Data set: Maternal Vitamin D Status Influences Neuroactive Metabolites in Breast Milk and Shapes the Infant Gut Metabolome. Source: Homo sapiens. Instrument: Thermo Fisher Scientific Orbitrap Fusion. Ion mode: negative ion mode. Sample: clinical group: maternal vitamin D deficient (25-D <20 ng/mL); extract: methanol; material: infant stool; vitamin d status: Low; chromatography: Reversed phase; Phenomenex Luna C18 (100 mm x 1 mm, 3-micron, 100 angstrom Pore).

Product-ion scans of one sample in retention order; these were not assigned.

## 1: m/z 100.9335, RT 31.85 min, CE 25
MZ: [100.9333, 83.9305, 58.4821, 88.7495, 63.8069, 77.8639]
rel: [100, 11, 3, 3, 3, 3]

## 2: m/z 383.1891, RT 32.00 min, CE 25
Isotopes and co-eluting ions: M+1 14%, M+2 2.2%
MZ: [202.0788, 383.1899, 116.9282, 202.1013, 202.1073, 100.9333, 202.1135]
rel: [100, 26, 17, 10, 5, 4, 3]

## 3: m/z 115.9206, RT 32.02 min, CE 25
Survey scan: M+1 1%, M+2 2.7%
MZ: [115.9204, 99.9255, 60.3947, 103.3242, 69.3255, 77.7295, 70.5127]
rel: [100, 51, 2, 2, 2, 2, 2]

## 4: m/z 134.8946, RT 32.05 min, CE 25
MZ: [134.8944, 99.9254, 101.9334, 116.8837, 130.0985, 82.0531, 117.9185]
rel: [100, 11, 10, 9, 8, 8, 7]

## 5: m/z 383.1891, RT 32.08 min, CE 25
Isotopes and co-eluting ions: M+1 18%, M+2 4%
MZ: [202.0788, 116.9282, 202.1012, 383.1902, 202.0434, 202.1074, 100.9333]
rel: [100, 12, 12, 7, 6, 5, 3]

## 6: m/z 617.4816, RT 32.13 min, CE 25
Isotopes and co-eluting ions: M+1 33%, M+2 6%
MZ: [202.0788, 202.1012, 531.3740, 601.4525, 202.0499, 363.1855, 617.4846, 202.1137]
rel: [100, 9, 9, 9, 7, 7, 4, 3]

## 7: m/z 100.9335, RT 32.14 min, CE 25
MZ: [100.9333, 83.9305, 69.5875, 80.7284, 99.1717]
rel: [100, 25, 4, 4, 4]

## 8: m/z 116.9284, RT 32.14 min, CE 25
MZ: [116.9282, 99.9255, 73.0291, 100.9256, 99.0085, 91.1085]
rel: [100, 73, 23, 5, 3, 2]

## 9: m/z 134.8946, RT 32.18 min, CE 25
MZ: [134.8944, 99.9254, 116.9206, 84.9664]
rel: [100, 9, 3, 2]

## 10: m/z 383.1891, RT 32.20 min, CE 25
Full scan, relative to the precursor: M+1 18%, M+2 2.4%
MZ: [202.0788, 116.9283, 383.1899, 202.1010, 202.0505, 202.1079, 100.9332, 202.0388, 202.8878]
rel: [100, 13, 12, 9, 7, 4, 4, 3, 3]

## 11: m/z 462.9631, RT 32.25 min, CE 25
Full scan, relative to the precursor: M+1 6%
MZ: [202.0788, 202.1013, 202.0438, 202.1073]
rel: [100, 9, 6, 5]

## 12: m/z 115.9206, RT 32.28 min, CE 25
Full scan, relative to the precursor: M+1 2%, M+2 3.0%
MZ: [115.9204, 99.9255, 67.8890]
rel: [100, 42, 2]

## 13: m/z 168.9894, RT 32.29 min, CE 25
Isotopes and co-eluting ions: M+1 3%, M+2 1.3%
MZ: [168.9893, 94.7447, 73.9290, 126.5105, 70.4365, 95.6806, 64.9196, 62.8736]
rel: [100, 14, 13, 13, 12, 12, 11, 11]

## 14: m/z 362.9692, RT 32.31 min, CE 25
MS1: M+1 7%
MZ: [202.0788, 168.9893, 318.9801, 202.1012, 118.9923, 202.0500, 202.8874]
rel: [100, 32, 15, 10, 10, 8, 4]

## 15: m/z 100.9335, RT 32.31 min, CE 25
MZ: [100.9333, 83.9305, 72.9496]
rel: [100, 15, 3]

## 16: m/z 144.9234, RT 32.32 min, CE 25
MZ: [100.9333, 115.9206, 133.3925, 139.6114, 99.1884, 105.5376, 128.6175, 143.3251, 67.4912, 126.2777]
rel: [100, 7, 3, 3, 3, 3, 3, 3, 3, 3]

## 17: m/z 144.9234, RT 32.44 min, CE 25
MZ: [100.9333, 115.9207, 91.1951, 106.2689, 81.2574, 109.6006, 132.2206, 55.6219, 52.9952, 68.5587]
rel: [100, 7, 6, 6, 6, 5, 5, 5, 5, 5]

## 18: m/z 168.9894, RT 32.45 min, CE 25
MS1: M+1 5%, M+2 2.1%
MZ: [168.9893, 131.7664, 97.3521, 114.1078, 75.1926, 90.7155, 56.5045, 95.2551, 52.5022]
rel: [100, 18, 18, 17, 17, 16, 16, 16, 16]

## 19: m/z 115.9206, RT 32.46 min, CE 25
MZ: [115.9204, 99.9255, 66.0180, 96.9472]
rel: [100, 32, 3, 2]

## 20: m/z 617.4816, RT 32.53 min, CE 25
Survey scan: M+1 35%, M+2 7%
MZ: [202.0788, 202.1012, 202.0438, 202.0504, 363.1856, 202.1075]
rel: [100, 10, 7, 6, 4, 4]

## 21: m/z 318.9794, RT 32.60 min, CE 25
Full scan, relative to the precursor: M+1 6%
MZ: [318.9797, 168.9893, 118.9923, 202.0788, 202.1012]
rel: [100, 100, 38, 35, 4]

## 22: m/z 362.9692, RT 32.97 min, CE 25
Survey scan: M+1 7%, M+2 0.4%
MZ: [202.0788, 168.9893, 318.9796, 118.9923, 202.1012, 202.1074, 319.9839]
rel: [100, 61, 35, 25, 11, 7, 3]

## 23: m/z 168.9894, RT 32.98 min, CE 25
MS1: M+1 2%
MZ: [168.9893, 150.9383, 150.9316, 150.9006, 138.0814, 92.1119]
rel: [100, 23, 12, 12, 11, 10]

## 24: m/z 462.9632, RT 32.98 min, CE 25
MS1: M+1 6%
MZ: [202.0788, 202.1011, 202.0437, 202.1078]
rel: [100, 10, 6, 6]

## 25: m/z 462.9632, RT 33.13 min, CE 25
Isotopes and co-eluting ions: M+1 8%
MZ: [202.0788, 202.1012, 202.0500, 202.1136, 202.1074]
rel: [100, 10, 8, 4, 3]

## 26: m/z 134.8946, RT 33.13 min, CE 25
MZ: [134.8943, 103.8738, 67.0211]
rel: [100, 28, 26]

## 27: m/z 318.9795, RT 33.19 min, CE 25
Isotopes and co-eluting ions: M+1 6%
MZ: [202.0788, 168.9893, 318.9800, 118.9923, 202.1011, 202.0504, 202.1073]
rel: [100, 40, 21, 21, 11, 6, 4]

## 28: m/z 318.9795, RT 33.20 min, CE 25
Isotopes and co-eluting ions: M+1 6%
MZ: [202.0788, 318.9797, 168.9893, 118.9923, 202.1013, 202.1075, 169.9926]
rel: [100, 54, 49, 22, 12, 6, 3]

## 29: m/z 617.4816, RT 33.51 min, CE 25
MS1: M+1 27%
MZ: [202.0788, 202.1010, 202.0501, 202.1078, 202.1135]
rel: [100, 9, 8, 4, 3]

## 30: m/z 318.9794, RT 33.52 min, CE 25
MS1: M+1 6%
MZ: [202.0788, 168.9893, 318.9798, 118.9923, 202.1011, 202.1075]
rel: [100, 50, 50, 19, 11, 6]
